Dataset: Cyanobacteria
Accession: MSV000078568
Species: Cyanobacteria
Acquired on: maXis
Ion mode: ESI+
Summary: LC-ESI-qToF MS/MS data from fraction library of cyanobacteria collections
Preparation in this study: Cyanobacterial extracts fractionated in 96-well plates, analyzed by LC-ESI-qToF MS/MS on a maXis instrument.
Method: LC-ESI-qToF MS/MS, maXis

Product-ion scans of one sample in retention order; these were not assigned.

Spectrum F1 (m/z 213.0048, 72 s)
89.9782(65)
97.9958(60)
98.9809(69)
101.0058(112)
106.9994(401)
116.0036(393)
116.9658(66)
125.0099(73)
134.9784(122)
135.0544(203)
136.0539(65)
137.0007(632)
137.9959(133)
142.9456(68)
142.9979(78)
146.0062(999)
147.0060(64)
156.9730(68)
163.9610(70)
171.1639(68)
176.0072(281)
177.0054(154)
182.9471(74)
195.1336(62)
195.9491(61)
199.0902(78)
209.9419(73)
211.1408(200)

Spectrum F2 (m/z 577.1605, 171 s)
147.0872(112)
183.0335(119)
189.0516(112)
208.0719(114)
218.0884(129)
219.1537(204)
219.1861(208)
228.0998(140)
278.0467(167)
306.1674(125)
319.1506(123)
360.2433(114)
376.0836(233)
376.1754(114)
395.2468(114)
400.1487(112)
405.1264(125)
405.1945(132)
437.0771(114)
445.1884(114)
448.1378(999)
449.1451(222)
461.0787(127)
465.9298(114)
501.4086(127)
556.1118(114)
574.2332(173)
575.1072(132)

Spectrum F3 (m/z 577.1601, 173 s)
105.0328(99)
163.1133(111)
190.0818(99)
200.0377(95)
202.0837(95)
205.0882(115)
223.1074(101)
237.0592(101)
278.0434(145)
290.2048(94)
310.1185(99)
333.1368(109)
376.0825(304)
378.0995(173)
400.4367(102)
407.1340(101)
437.3034(127)
448.1381(999)
449.1377(113)
536.5184(109)
540.7356(111)
558.2442(97)
558.7427(108)
567.2287(97)
575.0947(131)
575.2295(117)
575.2629(184)
575.3206(176)

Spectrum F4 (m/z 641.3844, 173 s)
61.0379(141)
153.0676(152)
159.0870(149)
216.1322(152)
218.0911(146)
219.1859(228)
228.1056(155)
233.1258(158)
266.1476(225)
275.1443(149)
301.0348(180)
320.0560(158)
329.1493(160)
335.1341(149)
345.1139(141)
395.2008(332)
404.0811(144)
413.2156(228)
416.6964(166)
448.0355(189)
468.1187(144)
579.3471(999)
580.3495(267)
581.3607(197)
597.3538(250)
598.3545(276)
622.9499(146)
638.3414(152)

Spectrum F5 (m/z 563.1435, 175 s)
120.0774(98)
193.0837(127)
205.0848(150)
223.0275(103)
229.1557(128)
247.0799(96)
253.1696(155)
255.0769(103)
264.0276(275)
289.1382(96)
296.1878(140)
344.1538(96)
349.1736(106)
355.2348(120)
364.0730(105)
376.0803(338)
377.0851(304)
378.0859(148)
392.1267(130)
429.1146(98)
434.1236(999)
435.1283(373)
436.1243(314)
489.1693(98)
493.0611(125)
505.0789(120)
561.2687(182)
561.2980(216)

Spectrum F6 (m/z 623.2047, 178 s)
52.9216(23)
178.1209(33)
185.1292(24)
211.9978(86)
214.0011(28)
245.1440(23)
246.1015(25)
264.0637(34)
265.0664(25)
266.0574(25)
277.1366(27)
296.1821(114)
316.0956(24)
349.1727(999)
350.1750(201)
351.1754(36)
362.1030(46)
364.1205(42)
394.0869(26)
406.1424(38)
434.1600(283)
435.1620(128)
436.1602(33)
484.8058(24)
497.2775(33)
544.0744(25)
610.3474(24)
621.1559(45)

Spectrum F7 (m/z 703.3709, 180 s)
199.9987(118)
270.1863(114)
337.1640(214)
349.1750(999)
350.1803(405)
374.1712(139)
375.1651(133)
375.2039(210)
376.1063(123)
379.2017(116)
381.1872(154)
395.1963(177)
396.2126(137)
413.2253(152)
466.3085(108)
488.3026(137)
489.2856(123)
513.2616(122)
531.2252(116)
561.3356(465)
562.3401(280)
579.3552(239)
641.3311(384)
642.3319(183)
643.3329(129)
659.3263(214)
683.3413(139)
701.3109(154)

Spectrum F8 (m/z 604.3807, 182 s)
125.0590(119)
181.1228(146)
199.1063(166)
227.1020(272)
261.1007(125)
266.2482(119)
281.1340(425)
305.1166(146)
319.1466(115)
326.1672(148)
333.1697(145)
349.1738(999)
350.1801(248)
365.1998(123)
441.2202(115)
491.3544(146)
497.7866(225)
498.2801(183)
533.8300(129)
543.2840(200)
572.3417(123)
572.8529(135)
595.8321(192)
596.3404(271)
596.8385(226)
601.3533(154)
602.2931(359)
602.3804(114)

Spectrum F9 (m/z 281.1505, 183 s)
74.0015(159)
97.1011(138)
106.0716(181)
109.0625(156)
135.1247(171)
147.1765(168)
150.0954(177)
152.0721(156)
157.1126(141)
169.0511(165)
171.0449(141)
177.1311(156)
180.0836(141)
183.1098(153)
185.1234(138)
199.1156(147)
199.1522(150)
209.8614(162)
212.0699(177)
220.0709(147)
222.1040(171)
230.9764(141)
233.0517(159)
261.0571(150)
263.1173(250)
263.1642(141)
279.1191(256)
279.1851(999)

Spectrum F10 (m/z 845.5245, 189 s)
121.1219(264)
174.0821(255)
199.0283(278)
213.1259(236)
246.7628(255)
256.1168(339)
285.1042(255)
303.0997(269)
355.0862(259)
391.0650(250)
391.1910(245)
400.2461(259)
409.2020(297)
410.2309(297)
435.1416(240)
437.2199(236)
448.2098(273)
452.1606(259)
464.1768(240)
481.2027(250)
484.7166(250)
554.6758(255)
560.3398(999)
561.3473(372)
645.0435(259)
671.1165(245)
721.4029(240)
807.9902(250)

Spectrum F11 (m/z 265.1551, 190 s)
95.0858(416)
105.9201(347)
111.1196(388)
119.9445(416)
133.0691(368)
133.1012(451)
135.0855(527)
144.0497(437)
147.0825(465)
147.1138(430)
149.0975(666)
169.0989(368)
175.1469(361)
180.1131(368)
191.1125(423)
209.1155(361)
214.1708(361)
219.1097(354)
219.1745(444)
222.0567(388)
229.8498(402)
234.0951(368)
236.0893(388)
237.1823(395)
245.1548(368)
247.1640(388)
249.1824(999)
263.1183(465)

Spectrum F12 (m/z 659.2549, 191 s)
103.9892(530)
163.1138(826)
175.0265(561)
181.1201(591)
222.0775(530)
242.0963(540)
246.0857(561)
259.1700(602)
261.1486(571)
275.1520(571)
300.0555(602)
302.1829(561)
380.2204(571)
403.6979(724)
417.1930(591)
431.1203(836)
445.1217(816)
452.2148(581)
458.2295(561)
463.5619(591)
503.2469(632)
557.1809(561)
558.1817(714)
569.3030(622)
615.2285(754)
640.3224(591)
656.3235(694)
657.3297(999)

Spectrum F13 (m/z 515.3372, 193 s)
105.0697(135)
109.1011(74)
124.0773(73)
184.9855(78)
205.0866(110)
207.1215(106)
227.1511(73)
263.1209(73)
301.0711(95)
316.2120(74)
325.3586(86)
338.1892(112)
342.7080(78)
345.1706(122)
361.2087(999)
362.2122(196)
367.3459(89)
400.2459(91)
448.6810(79)
463.2876(78)
470.2534(80)
486.2744(96)
507.3403(74)
512.2126(262)
512.3019(113)
513.2144(209)
513.2465(156)
513.2913(458)

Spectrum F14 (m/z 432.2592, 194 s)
109.0646(138)
117.0671(134)
159.0811(133)
192.0686(107)
227.0640(145)
235.1130(164)
285.1357(128)
287.1187(156)
290.1203(124)
309.1324(141)
317.1659(152)
327.1522(169)
335.1426(264)
346.1909(115)
359.1750(119)
386.2318(119)
389.1361(129)
396.2112(389)
407.1398(148)
413.1916(134)
413.2221(133)
414.2229(999)
415.2297(267)
416.2196(122)
417.2536(136)
429.2088(117)
430.2029(409)
430.7412(136)

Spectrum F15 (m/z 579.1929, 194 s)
99.0444(88)
134.0935(82)
161.0604(86)
169.1728(76)
187.1055(71)
203.1505(76)
223.1522(76)
247.0418(74)
294.1752(93)
301.0736(999)
302.0776(333)
303.0791(158)
305.1696(88)
319.0880(86)
334.0313(79)
345.1142(73)
355.2274(97)
394.0453(73)
395.0548(74)
445.6757(84)
452.0886(78)
454.0826(86)
561.3761(79)
576.2520(100)
576.3184(83)
577.1300(98)
577.2743(73)
577.3201(120)

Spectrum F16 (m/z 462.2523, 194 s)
93.0704(204)
116.0529(204)
124.0727(204)
159.0818(227)
188.1033(356)
231.0944(352)
231.1780(219)
237.1360(223)
244.1265(371)
265.0965(208)
269.1793(212)
270.1631(212)
278.0646(212)
279.0894(382)
360.6627(227)
380.2195(375)
382.1318(235)
396.2323(253)
398.2319(999)
399.2321(518)
405.2265(219)
412.1590(216)
423.2020(212)
439.1119(208)
442.2650(212)
446.1962(227)
459.2327(337)
460.2618(257)

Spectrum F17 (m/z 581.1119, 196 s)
99.0406(398)
127.1264(252)
133.1357(239)
167.1084(393)
176.0760(239)
191.1127(243)
215.1450(247)
235.0904(252)
301.0745(676)
311.1187(256)
321.1899(310)
347.1231(301)
352.0401(508)
356.2330(367)
360.0794(287)
374.1981(252)
374.2520(345)
387.1597(296)
394.0526(637)
411.1943(292)
416.1235(561)
418.1250(407)
419.1362(287)
423.0715(243)
452.0874(999)
454.0859(804)
547.1119(323)
570.1915(270)

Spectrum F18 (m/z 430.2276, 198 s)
105.0662(579)
121.0542(356)
163.1570(363)
164.0811(401)
176.0640(586)
217.9650(363)
234.1124(560)
238.0718(356)
250.2225(528)
262.1018(662)
305.1348(426)
313.1791(369)
322.1392(356)
333.1663(541)
334.1296(356)
341.1636(445)
349.1339(356)
359.1638(356)
378.2048(515)
383.1070(363)
384.7157(382)
385.1765(376)
387.1730(350)
390.1571(414)
394.1496(382)
414.2278(999)
427.2129(573)
428.2017(738)

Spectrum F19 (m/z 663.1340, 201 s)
125.0925(75)
148.9906(70)
180.0499(70)
196.1314(70)
237.0229(83)
257.0930(71)
305.1689(71)
374.2072(85)
380.0637(88)
381.0669(76)
387.2067(73)
436.2103(72)
438.1104(999)
439.1155(191)
440.1115(287)
441.1129(121)
484.1133(76)
501.3601(72)
567.0894(75)
569.0961(80)
583.6240(72)
627.1174(328)
628.1256(178)
629.1233(72)
630.1176(154)
650.3423(111)
660.3114(137)
660.8220(77)

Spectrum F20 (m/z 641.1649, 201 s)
182.0258(787)
196.0414(257)
200.0359(405)
210.0547(431)
211.9981(352)
220.0416(303)
228.0658(299)
234.0661(253)
280.0598(333)
380.0729(299)
395.2024(276)
400.0586(272)
416.1434(375)
418.1600(382)
421.1414(242)
441.1792(257)
452.1228(999)
453.1265(560)
453.9324(223)
454.1220(711)
455.1087(375)
483.2234(401)
488.2758(227)
526.0784(219)
577.3319(522)
578.3408(242)
638.3140(291)
639.3376(893)

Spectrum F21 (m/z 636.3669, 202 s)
165.0821(218)
179.1076(174)
182.0254(247)
199.0850(154)
243.0945(171)
244.1314(186)
245.1438(276)
265.0850(171)
280.0680(206)
326.1849(235)
331.1942(160)
367.2087(157)
368.0788(157)
383.2093(212)
386.2243(168)
395.1980(226)
400.0577(180)
413.2248(151)
442.1538(154)
452.1254(999)
456.1104(168)
469.3260(151)
543.3454(177)
570.2057(157)
578.9743(171)
594.2110(151)
618.3182(174)
633.0358(186)

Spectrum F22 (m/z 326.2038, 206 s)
97.9875(617)
108.9960(823)
117.0714(646)
122.9888(750)
128.1448(661)
163.0119(705)
173.1042(779)
179.0993(676)
181.0677(955)
194.1258(632)
199.1633(646)
204.1516(779)
205.0883(734)
215.0861(750)
221.1173(823)
223.1237(705)
225.0858(999)
251.1299(720)
253.1065(896)
267.1553(676)
285.1402(617)
295.1150(646)
296.1069(690)
299.1422(632)
300.1205(632)
307.2094(632)
317.1927(838)
320.1274(632)

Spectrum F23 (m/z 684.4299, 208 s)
123.0836(530)
181.1238(948)
185.1395(571)
259.0908(500)
272.1061(540)
306.0486(561)
312.1862(530)
322.1743(672)
338.2087(713)
360.0993(510)
377.1886(571)
399.2228(723)
403.2093(775)
408.2216(683)
454.6865(581)
489.7600(540)
493.0911(561)
493.3077(530)
499.2738(581)
525.3029(683)
527.2784(632)
531.2115(938)
549.4572(693)
571.3041(999)
643.1495(550)
665.3903(510)
681.0958(612)
681.2187(775)

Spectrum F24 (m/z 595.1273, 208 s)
153.0948(167)
161.0941(106)
184.0456(104)
192.0462(78)
192.1062(93)
200.0331(92)
278.0429(190)
279.0485(134)
309.2022(96)
311.1805(135)
326.1971(112)
352.0420(97)
394.0427(250)
395.0505(144)
396.0532(90)
407.0299(167)
424.0938(84)
425.0938(78)
430.1181(170)
432.1448(135)
466.1054(999)
467.1036(181)
468.1024(356)
469.1213(122)
481.6680(82)
523.0255(112)
551.1058(88)
593.3094(124)

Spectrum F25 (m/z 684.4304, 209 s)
142.9339(280)
163.1213(335)
197.0457(302)
227.0880(286)
305.1425(280)
336.2064(280)
342.2400(286)
351.2679(318)
357.2615(296)
363.1047(357)
381.1637(302)
384.8522(269)
401.2260(269)
443.6696(274)
455.1265(384)
456.1311(274)
456.9689(280)
483.2068(313)
499.2893(335)
525.2429(296)
525.3075(999)
553.3011(313)
570.3316(642)
576.8733(450)
598.3073(494)
641.2640(286)
681.1099(922)
682.3176(324)

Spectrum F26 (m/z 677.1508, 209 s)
148.0349(109)
164.0045(100)
212.0009(189)
225.0770(128)
264.0707(231)
274.1445(115)
299.1732(103)
309.1696(100)
333.1634(130)
380.0716(186)
383.2960(103)
389.1907(105)
390.2120(117)
400.0615(144)
402.0608(115)
418.0223(105)
452.1274(999)
453.1241(168)
454.1264(383)
455.1270(188)
482.7300(103)
495.1666(101)
508.3221(111)
516.6031(109)
581.1057(124)
641.1359(431)
643.1318(147)
675.5640(100)

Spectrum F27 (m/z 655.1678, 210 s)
130.0923(88)
134.0983(124)
139.1125(96)
153.9951(152)
170.0260(266)
172.0053(241)
178.0305(202)
188.0372(135)
190.0170(135)
196.0446(999)
197.0409(212)
199.1161(109)
209.1676(91)
214.0522(386)
215.0516(106)
224.0744(401)
242.0847(282)
243.0824(125)
244.0793(112)
260.1164(98)
285.1432(91)
374.1754(93)
394.0634(106)
414.0516(181)
420.1582(101)
450.1003(160)
468.1051(132)
583.3160(125)

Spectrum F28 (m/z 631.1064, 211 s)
128.0595(74)
181.1190(75)
202.0758(75)
229.1265(75)
307.1649(74)
313.2184(74)
349.1903(83)
374.2391(106)
388.4103(86)
394.0527(154)
397.2026(102)
431.3072(79)
466.1057(435)
467.1130(303)
468.1033(229)
483.3113(85)
523.0343(79)
524.4871(77)
525.0262(86)
551.0370(75)
551.1071(96)
553.1086(101)
595.0932(999)
596.0997(250)
597.0884(259)
598.0865(92)
629.3209(87)
629.3712(98)

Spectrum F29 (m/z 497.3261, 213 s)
98.8882(273)
105.0721(186)
138.1001(206)
141.0345(194)
149.0587(198)
163.1063(202)
173.1176(190)
178.1288(210)
192.0768(226)
203.0217(198)
210.0665(309)
211.1611(202)
227.1483(222)
281.1667(206)
314.1205(190)
343.1977(999)
344.2007(281)
351.1829(246)
361.2079(345)
362.2197(278)
364.6770(222)
380.1740(269)
403.6701(222)
438.2538(198)
460.2727(214)
494.1970(230)
495.2962(337)
495.3115(464)

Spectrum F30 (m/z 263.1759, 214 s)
95.0839(269)
99.0465(269)
113.0555(247)
125.0569(275)
130.0762(303)
146.9763(281)
152.0673(258)
159.9746(326)
165.0693(247)
168.0643(275)
173.0521(331)
173.1051(292)
177.0744(286)
177.1261(275)
181.0599(264)
181.9743(253)
189.0464(269)
197.1101(264)
199.0614(264)
200.1225(258)
203.9671(258)
206.1016(264)
220.9726(253)
223.0068(348)
229.0901(337)
232.0093(303)
261.1384(999)

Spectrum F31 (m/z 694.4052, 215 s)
139.9328(118)
189.0874(113)
201.1656(129)
212.1165(122)
220.9282(138)
250.1329(115)
263.1242(113)
273.1183(115)
302.1725(120)
307.1763(111)
316.1307(131)
335.9550(131)
356.1714(145)
368.2545(120)
381.2495(127)
404.8985(122)
441.1207(127)
462.2451(999)
463.2484(348)
464.3078(164)
465.2604(118)
481.1838(134)
506.2472(136)
540.9912(113)
605.3156(201)
623.3377(145)
631.6094(113)
676.5272(127)

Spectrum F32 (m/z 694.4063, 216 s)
134.0975(91)
151.0410(101)
171.0605(80)
174.1380(86)
185.1229(83)
208.0976(78)
247.0831(88)
268.2600(80)
279.1118(82)
307.1785(119)
308.1896(80)
317.1371(80)
349.1905(80)
351.1674(145)
352.1684(78)
390.2187(112)
414.1788(82)
462.2467(999)
463.2544(303)
463.7170(83)
464.2486(99)
605.2736(82)
605.3231(150)
606.3317(189)
623.3361(199)
624.3401(132)
631.0751(80)
691.3729(93)

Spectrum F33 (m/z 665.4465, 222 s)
99.0762(615)
112.0825(602)
121.0608(666)
130.0694(640)
181.0158(615)
189.1037(615)
199.1073(589)
203.1038(576)
209.1269(653)
211.9947(602)
214.1270(756)
229.0784(589)
279.1212(935)
290.1374(628)
322.0035(717)
332.1753(666)
334.2061(730)
341.1769(640)
369.0606(679)
370.1970(589)
371.1933(743)
449.1490(602)
610.3678(602)
617.2612(730)
636.2644(653)
663.0953(692)
663.2180(589)
663.3253(999)

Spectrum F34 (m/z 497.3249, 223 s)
149.0661(158)
149.1109(161)
174.0433(176)
197.0793(262)
244.1292(161)
250.1520(170)
259.1012(161)
345.1740(191)
361.2082(829)
362.2049(259)
371.6541(167)
398.2425(182)
403.1266(241)
406.3422(161)
412.1835(176)
430.1985(912)
431.2003(486)
432.2050(337)
441.2214(194)
449.1834(179)
451.1544(170)
454.7049(179)
458.1182(256)
459.1320(182)
494.1975(999)
494.2791(221)
495.2039(298)
495.2926(683)

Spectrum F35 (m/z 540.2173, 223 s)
67.9599(312)
119.0797(275)
132.0907(270)
148.0303(254)
186.1190(254)
196.1140(248)
207.0957(412)
219.0914(386)
234.0867(412)
256.1495(259)
258.9763(248)
272.1201(291)
281.1725(999)
282.1154(275)
287.1790(275)
290.1227(904)
318.1117(344)
361.0982(275)
384.2229(381)
398.2409(333)
409.6504(301)
441.1211(259)
477.2977(645)
477.3103(439)
505.2692(254)
519.5123(285)
537.2301(280)
537.3672(386)

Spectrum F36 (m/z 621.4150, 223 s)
98.0252(208)
135.0833(194)
152.0503(201)
159.0897(234)
176.0471(201)
179.0864(191)
198.0531(191)
199.0910(201)
199.1160(262)
200.0805(191)
213.0841(360)
213.1138(216)
236.0925(208)
272.0906(187)
318.3110(223)
319.0927(259)
334.2029(212)
342.0455(187)
349.1679(284)
350.1280(205)
353.1211(198)
370.1937(194)
408.1452(208)
533.7161(205)
551.7051(201)
586.3281(999)
602.3217(223)
618.3200(266)

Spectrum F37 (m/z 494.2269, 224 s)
142.1262(83)
165.9476(83)
177.8447(80)
179.1076(81)
233.0737(92)
234.0991(86)
279.1247(80)
281.0799(95)
283.0453(86)
284.1291(80)
343.1997(230)
359.1038(88)
361.2126(147)
412.1952(144)
429.3746(109)
430.1993(999)
431.2051(300)
432.2082(91)
435.2216(83)
455.8087(83)
456.1150(288)
457.1283(80)
457.2205(80)
458.1257(228)
458.2041(80)
459.1208(185)
492.0941(98)
492.3032(86)

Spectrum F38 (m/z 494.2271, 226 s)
149.0222(54)
187.0649(54)
191.1098(63)
201.1064(88)
219.1049(55)
233.1110(62)
234.0872(75)
266.0540(53)
275.1355(68)
276.0990(57)
318.1105(68)
333.1401(61)
343.1960(132)
344.1895(60)
361.2105(62)
379.9411(56)
400.1878(73)
409.1507(54)
412.1918(186)
413.2016(65)
422.1754(64)
425.7407(54)
430.1998(999)
431.2048(314)
432.1949(67)
456.1233(68)
457.1162(106)
491.3210(57)

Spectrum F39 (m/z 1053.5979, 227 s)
213.0713(46)
277.9886(44)
313.2533(47)
336.1849(45)
361.1054(50)
365.1978(52)
406.1770(45)
428.2494(51)
437.1926(999)
438.1907(204)
439.1945(95)
447.1816(47)
464.2813(91)
484.2885(47)
498.2677(45)
519.2760(46)
533.1870(47)
567.2513(48)
577.3311(227)
578.3375(62)
595.3435(61)
596.3328(72)
597.0826(44)
597.2373(53)
637.3964(48)
639.3305(782)
640.3379(312)
641.3452(54)

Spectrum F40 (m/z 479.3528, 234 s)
105.0676(478)
105.0881(356)
115.9373(337)
151.0676(337)
177.1342(386)
186.1268(490)
206.0873(533)
227.1517(950)
267.1903(901)
269.1981(374)
281.2012(950)
283.2094(362)
323.2141(404)
337.2253(441)
350.0607(392)
352.1939(343)
380.2165(349)
399.2237(460)
400.2326(490)
446.1595(362)
448.3015(447)
461.3201(999)
462.3125(895)
462.7652(356)
463.3177(404)
472.7990(423)
477.2744(643)
477.3582(349)

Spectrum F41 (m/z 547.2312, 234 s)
141.0155(629)
223.0553(821)
235.1117(629)
249.0230(671)
249.1518(671)
274.9969(739)
279.1579(671)
287.1518(616)
289.1315(657)
292.1547(643)
293.0569(616)
293.1620(684)
305.9275(766)
305.9727(629)
316.1024(712)
319.1382(739)
322.1572(794)
325.0277(999)
335.0072(616)
376.2607(629)
395.1778(643)
401.1228(643)
409.4728(698)
416.1693(657)
485.2145(684)
515.2474(698)
529.0864(698)
545.3420(616)

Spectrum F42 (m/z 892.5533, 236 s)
48.9006(88)
134.1075(131)
148.0738(90)
198.1902(101)
219.0920(88)
227.0612(93)
337.1124(90)
351.1624(125)
363.2075(86)
365.1369(92)
391.1683(105)
399.1760(90)
436.1771(86)
457.2059(103)
477.3279(90)
485.2745(93)
491.2113(95)
507.3001(88)
575.2831(88)
648.8621(97)
668.6250(88)
736.6445(90)
762.4414(92)
787.1119(95)
807.4478(999)
807.8281(95)
808.4514(484)
809.4572(140)

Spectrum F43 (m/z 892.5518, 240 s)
134.0974(26)
285.1421(32)
289.1487(25)
359.1606(28)
420.7498(31)
457.6592(28)
459.2171(27)
462.2679(42)
463.2581(27)
465.2679(26)
470.1352(37)
553.2943(53)
568.2593(28)
583.3358(50)
623.3365(32)
694.3655(98)
695.3688(74)
737.8447(28)
761.4413(37)
762.4489(35)
763.4377(27)
807.4503(999)
808.4540(421)
809.4556(167)
810.4482(48)
811.4730(26)
835.6005(31)
889.4774(28)

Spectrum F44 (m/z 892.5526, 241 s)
134.0996(60)
351.1730(47)
445.7437(30)
455.2439(54)
462.2459(42)
467.2161(28)
470.1269(30)
471.2556(36)
567.3154(35)
583.3392(127)
584.3353(73)
585.3406(33)
605.3168(35)
623.3253(32)
624.3133(37)
627.2557(30)
678.3563(35)
694.3653(163)
695.3701(83)
761.4437(46)
762.4512(43)
789.4319(34)
807.4488(999)
808.2585(30)
808.4547(470)
809.4575(147)
810.4471(35)
890.4694(29)

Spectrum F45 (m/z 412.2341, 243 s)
139.9540(266)
162.0556(374)
171.0394(305)
214.1476(276)
257.1205(266)
263.1034(354)
267.1297(286)
273.1080(517)
283.1157(389)
287.1553(276)
315.1408(409)
339.1473(276)
349.1589(630)
349.6599(679)
355.1618(290)
355.6685(305)
358.1804(271)
382.2125(286)
389.7055(290)
394.1979(999)
394.2646(276)
396.2025(359)
396.7026(271)
403.2076(866)
403.7097(384)
405.1950(349)
410.1934(714)
410.2199(753)

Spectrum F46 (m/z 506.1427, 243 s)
141.0652(93)
173.0285(83)
184.0826(81)
186.0890(85)
193.0213(76)
218.0740(81)
223.1139(78)
240.8871(76)
246.1233(95)
248.0671(78)
264.0648(119)
277.1100(88)
293.2035(79)
298.1830(79)
310.8732(91)
328.1217(85)
351.6825(93)
379.2316(110)
385.2003(86)
394.2171(78)
434.1549(121)
470.1360(999)
471.1383(312)
471.9297(85)
472.1353(471)
479.2126(79)
504.2383(104)
504.2777(262)

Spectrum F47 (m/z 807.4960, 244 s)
134.0959(387)
178.0596(197)
275.0397(197)
351.1648(551)
357.1789(201)
369.1868(201)
386.2066(297)
415.2560(197)
447.2698(204)
450.1746(201)
462.2456(756)
463.2423(251)
467.2247(462)
553.3010(308)
583.3264(254)
584.3259(326)
605.3179(347)
621.7890(247)
623.3239(358)
624.3227(301)
625.2529(211)
635.3009(208)
661.8795(211)
676.3619(247)
694.3716(999)
695.3723(641)
713.9985(204)
804.4470(415)

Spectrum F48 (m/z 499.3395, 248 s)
100.0752(345)
109.8664(364)
117.0844(352)
119.0828(327)
127.0523(314)
137.0822(358)
221.0731(389)
267.9108(345)
302.1378(320)
312.1094(314)
323.1438(327)
326.6738(327)
344.1796(383)
345.2164(999)
367.9870(320)
371.1811(308)
372.6672(308)
376.2065(308)
387.1902(628)
399.6690(377)
417.1626(785)
423.2064(320)
428.8878(396)
431.7324(320)
438.2035(396)
471.2206(314)
473.7297(358)
497.2989(371)

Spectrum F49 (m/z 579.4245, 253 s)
127.9469(99)
159.9118(92)
187.1141(92)
206.0790(92)
215.8461(128)
253.0532(88)
263.1386(108)
271.0541(88)
277.2228(92)
290.1219(97)
291.1629(999)
292.1664(276)
293.2071(101)
307.1858(153)
308.1881(128)
309.1749(911)
310.1708(294)
311.1849(153)
320.1096(96)
327.1834(422)
328.1912(252)
345.1996(130)
429.2346(97)
438.0249(101)
465.7117(101)
543.3746(90)
561.3839(301)
562.3843(90)

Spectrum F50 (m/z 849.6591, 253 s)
73.9794(73)
243.1009(52)
280.0966(54)
291.1628(415)
293.2109(59)
309.1731(536)
310.1739(181)
315.1912(54)
327.1846(481)
328.1834(151)
338.0708(64)
345.1899(66)
346.1930(56)
373.1059(61)
421.1582(52)
543.3699(56)
549.2910(56)
561.3677(57)
579.3925(999)
580.3966(406)
581.3971(139)
582.4116(71)
716.8474(62)
751.4440(54)
810.2252(88)
811.2343(88)
845.1899(61)
847.1995(54)

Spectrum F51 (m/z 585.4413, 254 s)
157.0656(82)
202.1013(79)
229.0812(73)
230.1035(76)
257.1060(71)
269.0571(73)
312.1590(68)
315.1900(999)
316.1986(130)
322.2039(68)
327.1745(76)
398.1153(94)
405.1231(80)
409.1068(86)
412.7256(73)
424.1942(71)
440.6990(70)
449.2003(83)
454.7402(160)
455.2390(163)
458.3152(71)
462.6629(76)
473.7000(79)
492.5095(79)
556.2302(77)
582.6201(70)
583.2877(74)
583.4366(73)
